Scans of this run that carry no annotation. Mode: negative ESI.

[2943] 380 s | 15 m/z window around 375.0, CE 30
(57.03,29)
(59.01,19)
(83.05,14)
(87.01,24)
(96.96,18)
(97.06,17)
(118.96,50)
(132.98,16)
(146.96,88)
(160.98,30)
(174.96,71)
(196.94,32)
(210.07,74)
(216.97,16)
(220.93,23)
(236.90,90)
(255.23,63)
(264.90,100)
(266.93,18)
(278.92,15)
(280.90,35)
(306.91,16)
(308.89,23)
(311.17,20)
(311.21,31)
(313.22,47)
(324.94,21)
(326.90,56)
(341.22,38)
(342.22,29)
(343.22,16)
(357.20,58)
(358.20,15)
(369.21,41)
(371.21,23)
(373.18,28)

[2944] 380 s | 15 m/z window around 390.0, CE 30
(57.03,13)
(73.03,7)
(87.01,14)
(90.97,8)
(97.06,8)
(102.99,6)
(118.96,48)
(130.98,18)
(132.98,10)
(146.96,75)
(160.98,51)
(172.98,12)
(174.95,23)
(186.99,7)
(196.94,7)
(210.91,8)
(222.93,8)
(232.95,15)
(236.90,25)
(255.23,18)
(260.94,11)
(264.90,37)
(280.89,7)
(308.89,6)
(310.87,8)
(314.90,7)
(326.90,10)
(342.89,8)
(353.17,14)
(355.18,38)
(357.19,21)
(358.20,8)
(382.86,7)
(385.19,100)
(386.19,26)
(389.18,6)

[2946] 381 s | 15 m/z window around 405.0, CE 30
(57.03,13)
(61.99,6)
(74.99,7)
(76.97,68)
(87.01,11)
(91.76,8)
(94.98,26)
(97.06,5)
(104.99,5)
(113.06,5)
(118.97,17)
(130.98,19)
(132.98,13)
(134.99,5)
(146.96,68)
(150.99,15)
(152.97,18)
(158.98,11)
(160.98,14)
(174.96,44)
(220.93,8)
(241.94,5)
(248.92,10)
(264.90,5)
(276.92,8)
(330.88,6)
(334.91,5)
(371.25,15)
(378.89,5)
(380.83,5)
(387.28,53)
(388.28,15)
(389.25,89)
(390.26,25)
(391.26,6)
(405.29,100)

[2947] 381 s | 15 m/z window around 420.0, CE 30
(57.03,8)
(60.97,9)
(76.97,8)
(87.01,10)
(91.76,8)
(94.98,7)
(97.06,8)
(108.99,27)
(118.96,13)
(130.98,18)
(132.98,12)
(134.99,7)
(146.96,98)
(158.98,9)
(160.98,12)
(165.00,11)
(174.95,78)
(220.93,9)
(248.92,8)
(264.90,11)
(266.93,6)
(276.92,8)
(304.91,10)
(306.91,6)
(366.88,7)
(371.24,22)
(387.28,69)
(388.28,26)
(389.25,46)
(390.26,16)
(391.20,11)
(391.25,6)
(394.88,7)
(403.27,11)
(419.30,100)
(420.30,36)

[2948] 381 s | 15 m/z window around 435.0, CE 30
(57.03,15)
(59.01,6)
(83.05,6)
(87.01,13)
(95.05,5)
(96.96,7)
(97.06,11)
(99.04,5)
(113.06,7)
(118.96,18)
(132.98,5)
(146.96,100)
(174.47,6)
(174.95,78)
(196.94,14)
(201.28,5)
(236.91,8)
(238.94,6)
(248.92,5)
(264.90,22)
(268.89,5)
(280.90,9)
(296.95,5)
(304.91,19)
(310.87,8)
(311.17,7)
(312.91,5)
(322.89,6)
(328.88,6)
(350.89,8)
(354.86,9)
(357.20,7)
(366.88,9)
(382.86,12)
(403.27,15)
(410.85,13)

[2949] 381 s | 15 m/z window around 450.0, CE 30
(52.18,12)
(55.83,12)
(57.03,17)
(58.10,14)
(61.70,13)
(65.38,14)
(72.69,19)
(75.81,14)
(76.97,24)
(77.78,15)
(83.05,14)
(87.01,22)
(93.16,14)
(94.98,36)
(97.07,16)
(112.98,19)
(123.38,16)
(146.96,30)
(152.97,15)
(160.98,15)
(174.95,21)
(196.94,24)
(264.90,27)
(310.88,24)
(389.26,100)
(390.25,24)
(407.26,46)

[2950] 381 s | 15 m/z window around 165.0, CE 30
(68.99,100)
(94.98,4)
(102.99,32)
(103.99,5)
(104.99,20)
(118.96,42)
(130.98,39)
(131.98,6)
(132.98,46)
(136.93,7)
(146.96,18)
(154.95,11)

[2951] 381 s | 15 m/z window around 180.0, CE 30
(118.96,61)
(146.96,100)
(154.95,12)
(168.96,6)
(174.96,6)

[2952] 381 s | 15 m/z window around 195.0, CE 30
(150.94,6)
(154.95,26)
(155.95,7)
(156.94,4)
(168.96,100)
(169.96,10)
(178.93,7)
(182.98,20)
(186.97,9)

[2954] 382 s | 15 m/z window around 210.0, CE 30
(118.96,5)
(134.96,8)
(144.01,18)
(152.97,18)
(162.95,9)
(168.96,15)
(180.96,100)
(181.97,20)
(182.96,20)
(182.98,18)
(197.99,13)
(204.03,24)
(207.01,7)
(208.96,6)

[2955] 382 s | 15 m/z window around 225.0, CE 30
(94.98,5)
(118.96,8)
(130.98,5)
(132.98,9)
(134.96,5)
(146.96,7)
(148.97,11)
(150.94,4)
(152.97,9)
(162.95,5)
(166.99,28)
(167.99,5)
(168.95,7)
(176.97,6)
(178.93,33)
(180.96,52)
(181.97,9)
(182.96,10)
(194.98,62)
(195.98,13)
(196.94,100)
(196.98,10)
(196.99,11)
(197.94,4)
(198.94,4)
(200.93,4)
(212.97,4)
(222.98,4)
(223.08,7)
(224.94,10)

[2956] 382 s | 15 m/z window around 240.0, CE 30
(76.97,5)
(87.01,14)
(102.99,8)
(108.99,5)
(118.96,9)
(130.98,6)
(132.98,6)
(146.96,27)
(150.94,7)
(150.99,5)
(154.95,5)
(168.95,11)
(174.96,22)
(178.93,24)
(181.00,4)
(182.96,5)
(192.95,9)
(194.93,10)
(196.94,100)
(197.94,5)
(204.95,4)
(209.00,10)
(210.96,48)
(212.94,5)
(216.97,7)
(218.97,4)
(238.95,13)

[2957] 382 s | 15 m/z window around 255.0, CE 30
(109.07,1)
(128.03,1)
(130.98,1)
(253.05,3)
(255.23,100)

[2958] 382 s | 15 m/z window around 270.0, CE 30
(59.01,4)
(87.01,5)
(96.96,28)
(102.99,20)
(104.99,9)
(117.00,11)
(118.96,38)
(120.96,4)
(121.03,9)
(127.11,12)
(130.98,47)
(131.98,5)
(132.98,57)
(134.04,21)
(146.96,100)
(158.98,14)
(160.98,19)
(174.96,44)
(180.97,9)
(192.93,12)
(204.95,4)
(206.95,9)
(210.90,9)
(220.93,26)
(224.92,6)
(234.94,7)
(248.92,20)
(252.04,15)
(265.15,15)
(267.07,7)
(267.23,4)
(269.25,34)
(270.25,6)

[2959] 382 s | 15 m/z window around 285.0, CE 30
(102.99,7)
(118.96,19)
(130.98,33)
(131.98,4)
(132.98,25)
(146.96,100)
(158.98,16)
(160.98,13)
(174.95,65)
(220.93,10)
(248.92,8)
(276.92,9)
(281.25,28)
(282.25,8)
(283.26,26)
(284.27,4)

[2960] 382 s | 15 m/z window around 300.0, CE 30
(118.96,17)
(146.96,100)
(174.95,71)
(183.01,5)
(220.93,7)
(266.93,4)
(297.15,8)

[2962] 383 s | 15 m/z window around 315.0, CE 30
(57.03,5)
(87.01,5)
(96.96,6)
(146.96,10)
(150.95,5)
(174.96,7)
(180.96,4)
(183.01,57)
(184.02,7)
(196.94,7)
(206.95,4)
(220.93,8)
(236.91,22)
(254.92,4)
(264.90,19)
(266.94,4)
(280.89,4)
(311.17,100)
(312.17,20)

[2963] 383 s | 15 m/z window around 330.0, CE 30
(57.03,5)
(74.99,7)
(87.01,7)
(146.96,4)
(183.01,62)
(184.02,9)
(197.03,5)
(220.93,5)
(236.91,14)
(255.23,11)
(264.90,8)
(280.90,5)
(294.95,6)
(311.28,5)
(325.18,100)
(326.19,18)
(327.18,7)
(327.31,7)
(329.29,22)
(330.29,6)

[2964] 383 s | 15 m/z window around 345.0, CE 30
(57.03,10)
(83.05,7)
(87.01,13)
(91.76,7)
(96.96,7)
(97.06,9)
(132.98,6)
(146.96,16)
(166.98,5)
(174.96,8)
(180.96,26)
(181.97,7)
(183.01,82)
(184.02,8)
(194.98,11)
(220.93,30)
(222.93,9)
(236.91,11)
(236.93,8)
(238.94,17)
(248.92,14)
(255.23,7)
(266.93,30)
(282.93,16)
(292.91,10)
(296.94,8)
(310.92,33)
(311.93,7)
(312.92,10)
(324.94,16)
(338.92,7)
(339.20,100)
(339.29,7)
(340.20,26)
(343.31,6)
(345.28,7)

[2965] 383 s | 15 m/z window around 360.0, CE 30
(57.03,39)
(59.01,25)
(83.05,23)
(87.01,32)
(97.06,25)
(118.97,22)
(130.98,28)
(132.98,55)
(146.96,100)
(160.98,29)
(174.96,46)
(178.93,26)
(180.97,56)
(182.96,23)
(194.98,36)
(196.94,66)
(196.98,25)
(220.93,94)
(222.93,27)
(236.90,84)
(238.94,40)
(248.92,28)
(255.23,38)
(264.90,78)
(265.90,20)
(266.93,73)
(267.93,26)
(280.90,42)
(282.93,42)
(292.91,20)
(296.94,34)
(298.94,19)
(308.89,25)
(310.92,75)
(326.90,58)
(357.20,21)

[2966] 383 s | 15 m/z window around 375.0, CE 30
(57.03,28)
(87.01,20)
(90.97,16)
(91.76,19)
(97.06,20)
(102.99,14)
(118.97,37)
(130.98,22)
(132.98,29)
(146.96,100)
(160.98,27)
(174.95,76)
(194.93,15)
(196.94,24)
(210.07,75)
(211.07,16)
(220.93,32)
(236.91,91)
(255.23,58)
(264.90,90)
(266.93,14)
(278.92,18)
(280.90,32)
(308.89,22)
(311.21,19)
(313.22,48)
(314.22,20)
(324.94,14)
(326.90,44)
(341.22,47)
(342.22,21)
(357.20,78)
(369.21,42)
(370.22,15)
(371.21,40)
(373.18,25)

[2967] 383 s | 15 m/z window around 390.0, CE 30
(57.03,9)
(59.01,9)
(87.01,11)
(90.97,9)
(97.06,5)
(102.99,8)
(109.00,5)
(118.96,48)
(130.98,10)
(132.98,11)
(143.07,6)
(146.96,49)
(160.98,41)
(172.98,14)
(174.95,21)
(201.01,8)
(204.95,6)
(232.95,14)
(236.91,18)
(255.23,14)
(260.94,6)
(264.90,26)
(284.93,5)
(314.90,8)
(325.18,8)
(326.90,9)
(342.90,8)
(351.15,5)
(353.17,12)
(355.18,25)
(356.19,6)
(357.19,25)
(385.19,100)
(385.30,5)
(386.20,20)
(387.20,5)

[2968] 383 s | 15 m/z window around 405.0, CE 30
(57.03,11)
(59.01,5)
(61.99,6)
(74.99,8)
(76.97,72)
(80.96,6)
(87.01,13)
(93.00,6)
(94.98,25)
(97.06,6)
(99.04,6)
(102.99,6)
(118.96,15)
(130.98,17)
(132.98,14)
(136.97,6)
(146.96,58)
(148.96,6)
(150.99,16)
(152.97,11)
(158.98,7)
(160.98,9)
(174.95,42)
(220.93,8)
(222.93,5)
(248.92,14)
(276.92,6)
(310.88,6)
(371.24,17)
(378.89,6)
(387.28,52)
(388.28,22)
(389.25,75)
(390.26,17)
(391.25,12)
(405.29,100)

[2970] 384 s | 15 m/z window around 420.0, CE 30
(57.03,9)
(59.01,8)
(60.97,7)
(76.97,9)
(87.01,12)
(90.98,8)
(94.98,11)
(108.99,30)
(118.96,16)
(130.98,15)
(132.98,19)
(134.99,9)
(146.96,93)
(149.01,8)
(158.98,7)
(160.98,10)
(165.00,14)
(174.95,75)
(180.97,7)
(220.93,8)
(248.92,9)
(264.90,13)
(276.92,11)
(280.90,8)
(304.91,12)
(326.90,8)
(366.88,12)
(371.24,18)
(387.28,89)
(388.28,31)
(389.25,55)
(390.26,16)
(391.20,8)
(403.27,9)
(419.30,100)
(420.30,35)

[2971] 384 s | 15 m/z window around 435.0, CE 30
(57.03,15)
(61.99,7)
(87.01,14)
(91.75,10)
(96.96,7)
(97.06,9)
(118.96,18)
(132.98,14)
(146.96,100)
(174.95,95)
(182.06,6)
(196.94,13)
(220.93,15)
(236.91,12)
(264.90,26)
(266.93,11)
(267.93,6)
(280.90,8)
(304.91,21)
(310.87,13)
(311.17,10)
(312.91,6)
(326.90,9)
(340.91,7)
(342.90,6)
(350.88,6)
(354.86,12)
(357.20,10)
(382.86,19)
(391.20,6)
(403.27,9)
(404.27,6)
(405.21,6)
(408.89,7)
(410.85,11)
(435.30,8)

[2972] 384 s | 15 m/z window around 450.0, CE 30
(57.03,35)
(57.30,23)
(60.50,22)
(70.10,24)
(76.97,40)
(79.46,24)
(80.77,29)
(83.05,23)
(87.01,28)
(92.26,27)
(94.98,70)
(114.42,22)
(134.42,25)
(146.96,59)
(148.75,30)
(152.97,26)
(178.93,28)
(264.90,32)
(310.88,37)
(333.53,32)
(385.19,33)
(389.25,100)
(390.26,55)
(405.28,52)
(407.27,86)

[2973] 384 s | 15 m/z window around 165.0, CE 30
(68.99,100)
(102.99,33)
(103.99,5)
(104.99,19)
(118.96,39)
(130.98,39)
(131.98,7)
(132.98,43)
(136.93,7)
(146.96,17)
(154.95,10)

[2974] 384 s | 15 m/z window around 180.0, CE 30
(118.96,56)
(146.96,100)
(154.95,11)
(168.96,7)
(174.95,6)

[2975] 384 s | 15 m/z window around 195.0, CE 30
(150.94,6)
(154.95,23)
(155.95,6)
(156.94,4)
(168.96,100)
(169.96,11)
(178.93,5)
(182.98,20)
(186.97,9)

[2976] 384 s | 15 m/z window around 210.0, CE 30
(118.96,6)
(134.96,8)
(144.01,20)
(152.97,14)
(162.95,11)
(168.96,13)
(180.96,100)
(181.97,17)
(182.96,20)
(182.98,17)
(197.99,15)
(204.03,30)
(207.01,7)
(208.96,6)

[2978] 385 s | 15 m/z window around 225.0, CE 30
(94.98,5)
(118.96,8)
(130.98,6)
(132.98,9)
(134.96,6)
(136.98,5)
(146.96,8)
(148.97,10)
(150.94,5)
(150.99,5)
(152.97,11)
(162.95,4)
(166.99,26)
(167.99,4)
(168.95,8)
(178.93,24)
(180.96,53)
(181.97,9)
(182.96,10)
(194.98,59)
(195.98,13)
(196.94,100)
(196.98,12)
(196.99,16)
(197.94,6)
(198.94,4)
(222.98,6)
(223.08,9)
(224.94,11)

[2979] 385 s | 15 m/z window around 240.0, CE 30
(59.01,4)
(76.97,4)
(87.01,15)
(102.99,9)
(104.99,4)
(109.00,7)
(118.96,8)
(130.98,6)
(132.98,8)
(146.96,27)
(150.94,7)
(150.99,4)
(154.95,4)
(168.95,14)
(174.96,18)
(176.96,5)
(178.93,22)
(182.96,8)
(192.95,9)
(194.93,9)
(196.94,100)
(197.94,5)
(209.00,7)
(210.96,52)
(212.94,7)
(216.97,5)
(218.97,6)
(238.95,15)

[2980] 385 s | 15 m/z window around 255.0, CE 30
(50.04,1)
(146.96,1)
(253.05,3)
(255.23,100)

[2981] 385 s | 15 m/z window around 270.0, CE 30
(57.03,4)
(87.01,4)
(96.96,30)
(102.99,21)
(104.98,7)
(117.00,11)
(118.96,38)
(119.00,4)
(121.03,8)
(127.11,10)
(130.98,47)
(131.98,6)
(132.98,53)
(134.04,18)
(146.96,100)
(158.98,22)
(160.98,19)
(174.96,39)
(178.95,4)
(180.97,8)
(192.93,13)
(206.95,8)
(210.90,11)
(220.93,27)
(222.96,6)
(224.92,5)
(232.95,5)
(234.95,8)
(246.96,5)
(248.92,17)
(252.04,11)
(265.15,17)
(267.07,7)
(269.22,4)
(269.25,37)
(270.25,10)

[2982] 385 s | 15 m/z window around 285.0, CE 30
(102.99,6)
(118.96,19)
(130.98,30)
(132.98,27)
(146.96,100)
(158.98,16)
(160.98,13)
(174.95,74)
(220.93,11)
(248.92,8)
(276.92,11)
(281.25,42)
(282.25,9)
(283.26,30)
(284.27,6)

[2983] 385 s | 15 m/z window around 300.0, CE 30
(118.96,16)
(146.96,100)
(174.95,79)
(183.01,4)
(220.93,8)
(297.15,8)

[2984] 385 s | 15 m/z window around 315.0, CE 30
(57.03,6)
(87.01,5)
(96.96,6)
(99.04,6)
(146.96,9)
(150.95,4)
(174.96,8)
(180.97,5)
(183.01,58)
(184.02,6)
(196.94,8)
(208.91,4)
(220.93,6)
(236.90,21)
(264.90,13)
(280.89,4)
(294.91,5)
(311.17,100)
(312.17,23)

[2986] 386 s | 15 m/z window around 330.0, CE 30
(74.99,4)
(87.01,8)
(93.00,6)
(96.96,4)
(183.01,68)
(184.02,9)
(196.94,4)
(220.93,4)
(236.91,14)
(255.23,10)
(264.90,6)
(311.28,5)
(325.18,100)
(326.19,23)
(327.18,6)
(329.29,20)
(330.29,6)

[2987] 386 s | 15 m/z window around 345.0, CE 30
(57.03,13)
(83.05,7)
(87.01,12)
(96.96,7)
(97.06,5)
(113.06,7)
(132.98,10)
(146.96,12)
(166.99,8)
(174.95,6)
(180.96,31)
(183.01,77)
(184.02,8)
(194.98,12)
(220.93,30)
(221.93,6)
(222.93,9)
(236.90,12)
(236.92,10)
(238.94,19)
(248.92,10)
(264.90,9)
(266.93,24)
(282.93,25)
(283.93,7)
(294.91,7)
(296.95,9)
(310.92,37)
(311.92,6)
(312.92,5)
(324.94,12)
(339.20,100)
(339.29,9)
(340.20,23)
(341.20,8)
(343.30,8)

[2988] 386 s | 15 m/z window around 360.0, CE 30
(57.03,34)
(59.01,21)
(87.01,34)
(96.96,44)
(97.06,24)
(118.96,19)
(132.98,52)
(146.96,82)
(160.98,25)
(174.96,56)
(178.93,22)
(180.97,51)
(194.98,38)
(196.94,75)
(220.93,78)
(221.93,23)
(222.93,19)
(224.94,20)
(234.94,21)
(236.90,100)
(238.90,22)
(238.94,39)
(252.95,20)
(255.23,34)
(264.90,73)
(266.93,85)
(268.93,22)
(280.90,44)
(282.93,38)
(296.94,37)
(308.89,32)
(310.92,89)
(310.96,19)
(312.92,28)
(324.94,37)
(326.90,55)

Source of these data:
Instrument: Thermo Q Exactive Orbitrap
Sample: material: small molecule standard mixes; run type: standard; method: negative ion mode, C18 reversed phase; chromatography: Reversed phase; Thermo Hypersil GOLD aQ C18 (100 x 2.1mm,1.9um); sample source: standards (STD); pulldowngroup: standards
Title: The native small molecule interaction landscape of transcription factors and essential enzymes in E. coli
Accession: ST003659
